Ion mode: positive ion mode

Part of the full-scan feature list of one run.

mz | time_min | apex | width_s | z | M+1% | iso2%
654.345 | 3.42 | 7.0e3 | 3 | - | - | -
388.191 | 3.42 | 5.7e3 | 2 | 2 | 47 | -
545.284 | 3.42 | 4.9e3 | 3 | 3 | 60 | -
203.063 | 3.43 | 1.4e4 | 3 | 1 | 14 | -
654.142 | 3.43 | 6.7e3 | 2 | - | - | -
805.384 | 3.43 | 7.8e3 | 1 | - | - | -
805.186 | 3.43 | 6.6e3 | 2 | - | - | -
805.584 | 3.43 | 5.8e3 | 2 | - | - | -
637.867 | 3.44 | 7.4e3 | 2 | - | - | -
279.092 | 3.46 | 8.8e3 | 44 | 1 | 19 | -
648.341 | 3.47 | 9.2e3 | 2 | 1 | 36 | -
648.945 | 3.47 | 9.2e3 | 2 | - | - | -
649.143 | 3.47 | 5.2e3 | 2 | - | - | -
648.540 | 3.47 | 1.4e4 | 2 | - | - | -
648.738 | 3.47 | 1.3e4 | 3 | - | - | -
563.120 | 3.47 | 1.1e4 | 3 | - | - | -
563.319 | 3.47 | 9.8e3 | 2 | - | - | -
469.435 | 3.47 | 8.7e3 | 2 | - | - | -
562.916 | 3.47 | 7.7e3 | 2 | - | - | -
540.620 | 3.47 | 6.8e3 | 3 | 3 | 64 | -
540.791 | 3.47 | 6.3e3 | 3 | - | - | -
703.643 | 3.47 | 6.2e3 | 2 | 2 | 43 | -
810.420 | 3.47 | 5.5e3 | 3 | 2 | 62 | -
469.267 | 3.47 | 5.4e3 | 2 | 3 | 122 | -
775.359 | 3.48 | 1.0e4 | 2 | - | - | -
775.499 | 3.48 | 9.5e3 | 3 | - | - | -
563.522 | 3.48 | 5.6e3 | 3 | - | - | -
304.248 | 3.48 | 9.0e3 | 2 | 1 | 20 | -
835.147 | 3.48 | 8.0e3 | 3 | - | - | -
723.802 | 3.49 | 8.6e3 | 4 | - | - | -
239.969 | 3.49 | 6.9e3 | 3 | - | - | -
331.209 | 3.50 | 9.1e3 | 4 | 1 | 16 | -
298.045 | 3.52 | 4.7e4 | 1 | - | - | -
198.941 | 3.52 | 1.6e4 | 2 | - | - | -
316.056 | 3.52 | 1.6e4 | 2 | - | - | -
188.921 | 3.52 | 1.3e4 | 1 | - | - | -
194.153 | 3.52 | 9.9e3 | 122 | - | - | -
318.877 | 3.52 | 9.7e3 | 1 | - | - | -
231.911 | 3.52 | 8.8e3 | 4 | - | - | -
101.950 | 3.52 | 8.3e3 | 65 | - | - | -
272.936 | 3.52 | 7.9e3 | 3 | - | - | -
232.927 | 3.53 | 6.7e3 | 103 | - | - | -
778.403 | 3.53 | 7.4e3 | 3 | 2 | 64 | -
622.923 | 3.54 | 1.8e4 | 2 | - | - | -
623.123 | 3.54 | 1.7e4 | 2 | - | - | -
622.722 | 3.54 | 1.2e4 | 2 | 1 | 22 | -
623.321 | 3.54 | 9.6e3 | 2 | - | - | -
778.148 | 3.54 | 5.9e3 | 2 | 2 | 134 | -
623.524 | 3.54 | 5.5e3 | 2 | - | - | -
193.131 | 3.54 | 8.1e3 | 2 | - | - | -
544.029 | 3.55 | 9.4e3 | 3 | 2 | 33 | -
543.777 | 3.55 | 8.4e3 | 2 | 2 | 78 | -
724.697 | 3.55 | 6.8e3 | 2 | 3 | 112 | -
719.375 | 3.55 | 5.4e3 | 2 | 3 | 101 | -
174.185 | 3.55 | 5.0e3 | 2 | - | - | -
678.571 | 3.56 | 8.3e3 | 2 | - | - | -
678.772 | 3.56 | 8.1e3 | 2 | - | - | -
847.963 | 3.56 | 7.1e3 | 1 | - | - | -
848.213 | 3.56 | 5.4e3 | 2 | - | - | -
678.975 | 3.56 | 5.2e3 | 2 | - | - | -
239.966 | 3.57 | 7.8e3 | 14 | - | - | -
779.398 | 3.57 | 5.6e3 | 2 | 3 | 112 | -
236.999 | 3.57 | 5.2e3 | 15 | - | - | -
409.219 | 3.57 | 7.0e3 | 10 | 1 | 27 | -
715.363 | 3.60 | 6.5e3 | 2 | 2 | 45 | -
236.168 | 3.60 | 5.0e3 | 6 | - | - | -
695.883 | 3.60 | 2.0e4 | 2 | 2 | 73 | -
476.908 | 3.60 | 1.2e4 | 2 | 3 | 67 | -
706.870 | 3.60 | 8.7e3 | 2 | 1 | 34 | -
714.852 | 3.60 | 8.5e3 | 2 | 1 | 35 | -
613.340 | 3.60 | 6.1e3 | 2 | 2 | 67 | -
272.933 | 3.62 | 7.8e3 | 26 | - | - | -
231.907 | 3.62 | 6.0e3 | 9 | - | - | -
149.061 | 3.62 | 1.5e4 | 2 | - | - | -
118.065 | 3.62 | 9.3e3 | 74 | - | - | -
199.131 | 3.62 | 6.2e3 | 1 | - | - | -
112.978 | 3.63 | 1.4e4 | 106 | - | - | -
646.573 | 3.63 | 1.1e4 | 3 | 2 | 42 | -
646.323 | 3.63 | 7.5e3 | 3 | 2 | 104 | -
312.155 | 3.63 | 5.5e3 | 2 | - | - | -
736.391 | 3.64 | 7.7e3 | 2 | - | - | -
736.147 | 3.64 | 5.6e3 | 2 | 2 | 120 | -
334.236 | 3.65 | 5.5e3 | 3 | - | - | -
197.173 | 3.65 | 1.1e4 | 196 | - | - | -
441.245 | 3.65 | 5.9e3 | 9 | 1 | 25 | -
917.087 | 3.67 | 5.0e3 | 2 | - | - | -
737.402 | 3.68 | 8.8e3 | 2 | - | - | -
884.681 | 3.68 | 7.4e3 | 2 | - | - | -
737.234 | 3.68 | 6.2e3 | 2 | 3 | 107 | -
218.151 | 3.68 | 5.5e3 | 28 | - | - | -
737.733 | 3.68 | 5.4e3 | 2 | - | - | -
711.393 | 3.68 | 9.6e3 | 2 | 2 | 88 | -
884.478 | 3.68 | 5.9e3 | 3 | - | - | -
884.883 | 3.68 | 5.5e3 | 3 | - | - | -
236.999 | 3.69 | 5.2e3 | 4 | - | - | -
231.910 | 3.71 | 5.9e3 | 3 | - | - | -
141.001 | 3.72 | 8.1e3 | 48 | - | - | -
337.226 | 3.74 | 1.6e4 | 2 | 1 | 23 | -
156.041 | 3.76 | 8.5e3 | 132 | - | - | -
946.901 | 3.77 | 5.2e3 | 3 | - | - | -
